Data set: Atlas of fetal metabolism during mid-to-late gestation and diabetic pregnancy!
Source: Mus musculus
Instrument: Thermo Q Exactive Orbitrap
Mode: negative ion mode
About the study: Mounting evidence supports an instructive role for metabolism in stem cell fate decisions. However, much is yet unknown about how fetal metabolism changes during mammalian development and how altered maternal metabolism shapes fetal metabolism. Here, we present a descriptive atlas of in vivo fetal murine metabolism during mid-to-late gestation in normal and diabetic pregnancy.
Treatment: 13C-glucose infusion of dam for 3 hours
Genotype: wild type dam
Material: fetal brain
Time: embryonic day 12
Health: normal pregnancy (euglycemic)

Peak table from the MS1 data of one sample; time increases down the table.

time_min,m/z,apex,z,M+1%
18.96,138.9897,3.4e4,-,-
18.96,698.6189,3.4e4,-,-
18.96,179.9278,3.0e4,-,-
18.96,296.8219,2.9e4,-,-
18.96,598.7269,2.9e4,-,-
18.96,301.8472,2.7e4,-,-
18.96,263.8707,2.7e4,-,-
18.96,614.6358,2.5e4,-,-
18.96,184.9871,2.1e4,-,-
18.96,736.5741,2.0e4,-,-
18.96,856.5117,1.8e4,-,-
18.96,158.9683,1.8e4,-,-
19.02,474.7272,2.0e5,-,-
19.02,536.7268,1.9e5,-,-
19.02,242.8936,1.7e5,-,-
19.02,116.9622,1.6e5,-,-
19.02,116.9614,1.3e5,-,-
19.02,476.7253,7.8e4,-,-
19.02,596.6648,7.6e4,-,-
19.02,160.9546,7.6e4,-,-
19.02,232.9036,7.5e4,-,-
19.02,160.9247,7.3e4,-,-
19.02,198.9112,7.1e4,-,-
19.02,139.9431,7.0e4,-,-
19.02,636.6830,6.8e4,-,-
19.02,160.9534,6.7e4,-,-
19.02,266.0094,6.6e4,-,-
19.02,118.9999,6.0e4,-,-
19.02,236.8718,5.9e4,-,-
19.02,574.6826,5.9e4,-,-
19.02,155.9170,5.9e4,-,-
19.02,514.6805,5.8e4,-,-
19.02,72.9743,5.8e4,-,-
19.02,198.9332,5.8e4,-,-
19.02,522.7510,5.7e4,-,-
19.02,198.8721,5.5e4,-,-
19.02,202.8999,5.1e4,-,-
19.02,156.9180,4.9e4,-,-
19.02,680.6463,4.7e4,-,-
19.02,182.9087,4.7e4,-,-
19.02,612.6385,4.5e4,-,-
19.02,114.9785,4.4e4,-,-
19.02,236.8189,4.4e4,-,-
19.02,154.8921,4.3e4,-,-
19.02,660.6632,4.3e4,-,-
19.02,638.6810,4.2e4,-,-
19.02,363.8264,4.2e4,-,-
19.02,696.6204,4.1e4,-,-
19.02,154.9203,4.1e4,-,-
19.02,634.6197,4.0e4,-,-
19.02,432.7353,3.8e4,-,-
19.02,341.8186,3.7e4,-,-
19.02,385.8083,3.4e4,-,-
19.02,236.8976,3.4e4,-,-
19.02,210.8803,3.2e4,-,-
19.02,576.6810,3.2e4,-,-
19.02,500.7696,3.2e4,-,-
19.02,160.9566,3.0e4,-,-
19.02,240.8619,3.0e4,-,-
19.02,144.9535,3.0e4,-,-
19.02,115.0149,2.8e4,-,-
19.02,552.6745,2.7e4,-,-
19.02,702.6272,2.6e4,-,-
19.02,627.6636,2.6e4,-,-
19.02,198.9159,2.4e4,-,-
19.02,628.6631,2.4e4,-,-
19.02,682.6435,2.4e4,-,-
19.02,517.7168,2.2e4,-,-
19.02,197.9195,2.2e4,-,-
19.02,619.6768,2.1e4,-,-
19.02,858.5108,1.6e4,-,-
19.07,172.9155,9.5e4,-,-
19.07,156.9378,8.1e4,-,-
19.07,116.9409,7.9e4,-,-
19.07,72.9703,5.3e4,-,-
19.07,150.9577,5.1e4,-,-
19.07,598.6633,5.0e4,-,-
19.07,116.9763,4.6e4,-,-
19.07,176.9372,3.5e4,-,-
19.07,222.0193,3.3e4,-,-
19.07,678.6384,2.5e4,-,-
19.07,578.6836,2.4e4,-,-
19.07,734.5760,2.3e4,-,-
19.07,160.9196,2.3e4,-,-
19.13,116.9541,1.7e5,-,-
19.13,116.9520,7.2e4,-,-
19.13,160.9414,7.0e4,-,-
19.13,182.9544,6.7e4,-,-
19.13,130.9734,4.0e4,-,-
19.13,796.5766,2.5e4,-,-
19.13,559.7077,2.4e4,-,-
19.13,125.9581,2.4e4,-,-
19.13,577.6858,2.3e4,-,-
19.13,820.5558,2.1e4,-,-
19.19,566.6952,3.1e4,-,-
19.19,677.6417,2.1e4,-,-
19.19,686.6282,1.6e4,-,-
19.19,669.6550,1.3e4,-,-
19.24,116.9924,6.1e4,-,-
19.24,516.7181,3.0e4,-,-
19.24,497.7395,2.3e4,-,-
19.24,659.6638,2.2e4,-,-
19.24,575.6820,1.8e4,-,-
19.24,547.7173,1.6e4,-,-
19.42,834.5319,2.2e4,-,-
19.42,178.9017,1.7e4,-,-
19.42,117.9531,1.1e4,-,-
19.48,712.5937,2.7e4,-,-
19.48,812.5512,1.1e4,-,-
19.48,228.2035,9.9e3,-,-
19.53,674.6384,4.8e4,-,-
19.53,160.9261,2.4e4,-,-
19.53,650.5937,1.9e4,-,-
19.53,525.7038,1.4e4,-,-
19.53,750.5499,1.4e4,-,-
19.59,182.9361,5.1e4,-,-
19.59,676.6364,3.1e4,-,-
19.59,269.0533,1.0e4,-,-
19.65,534.7071,1.1e4,-,-
19.65,518.7322,1.1e4,-,-
19.71,166.0497,2.1e4,-,-
19.71,514.7069,1.8e4,-,-
19.71,396.7940,1.7e4,-,-
19.71,392.7724,1.3e4,-,-
19.76,314.8494,3.8e4,-,-
19.76,256.8946,1.2e4,-,-
19.76,358.8365,1.0e4,-,-
19.76,296.8480,9.5e3,-,-
19.82,294.8501,2.7e4,-,-
19.82,380.8207,2.2e4,-,-
19.82,272.8365,2.1e4,-,-
19.82,336.8072,1.8e4,-,-
19.82,370.8031,1.4e4,-,-
19.82,303.9650,1.2e4,-,-
19.82,496.7516,1.2e4,-,-
19.82,470.7589,1.1e4,-,-
19.82,354.8175,1.0e4,-,-
19.82,161.9430,9.6e3,-,-
19.82,444.7781,9.1e3,-,-
19.82,480.7775,9.0e3,-,-
19.88,403.9206,1.5e4,-,-
19.88,442.7668,1.5e4,-,-
19.88,240.8816,9.9e3,-,-
19.88,297.1515,9.2e3,-,-
19.94,254.8615,5.0e4,-,-
19.94,298.8753,4.2e4,-,-
19.94,360.8231,2.9e4,-,-
19.94,376.7977,2.4e4,-,-
19.94,182.9454,1.9e4,-,-
19.94,324.8545,1.4e4,-,-
19.94,266.8915,1.4e4,-,-
19.94,482.7594,1.3e4,-,-
19.94,466.7592,1.1e4,-,-
19.94,178.9136,1.0e4,-,-
19.94,425.9028,9.4e3,-,-
20.00,260.8785,1.7e5,-,-
20.00,304.8680,5.1e4,-,-
20.00,278.8762,4.5e4,-,-
20.00,382.8162,4.0e4,-,-
20.00,448.7875,2.3e4,-,-
20.00,320.8323,2.3e4,-,-
20.00,364.8467,2.0e4,-,-
20.00,426.7932,1.8e4,-,-
20.00,256.8624,1.7e4,-,-
20.00,426.8069,1.4e4,-,-
20.00,387.9469,1.4e4,-,-
20.00,192.9143,1.4e4,-,-
20.00,280.8740,1.3e4,-,-
20.00,328.8476,1.2e4,-,-
20.00,338.8435,1.2e4,-,-
20.00,343.9573,1.1e4,-,-
20.00,409.9288,1.0e4,-,-
20.05,326.8498,7.5e4,-,-
20.05,216.9296,6.2e4,-,-
20.05,210.9246,4.8e4,-,-
20.05,222.9094,3.4e4,-,-
20.05,366.8422,3.0e4,-,-
20.05,206.9098,1.9e4,-,-
20.05,182.9792,1.6e4,-,-
20.05,349.9912,1.2e4,-,-
20.05,187.9327,1.1e4,-,-
20.05,222.9222,1.1e4,-,-
20.05,388.8502,9.9e3,-,-
20.05,486.7841,9.6e3,-,-
20.05,296.8549,9.6e3,-,-
20.05,332.8639,9.5e3,-,-
20.12,238.8877,5.6e4,-,-
20.12,270.8918,3.1e4,-,-
20.12,282.9017,3.1e4,-,-
20.12,344.8493,2.7e4,-,-
20.12,250.9174,2.4e4,-,-
20.12,287.9913,1.8e4,-,-
20.12,174.9164,1.8e4,-,-
20.12,304.8590,1.7e4,-,-
20.12,432.8133,1.5e4,-,-
20.12,240.9205,1.3e4,-,-
20.12,308.8805,1.0e4,-,-
20.12,292.8735,9.4e3,-,-
20.17,244.9045,1.0e5,-,-
20.17,262.9022,4.2e4,-,-
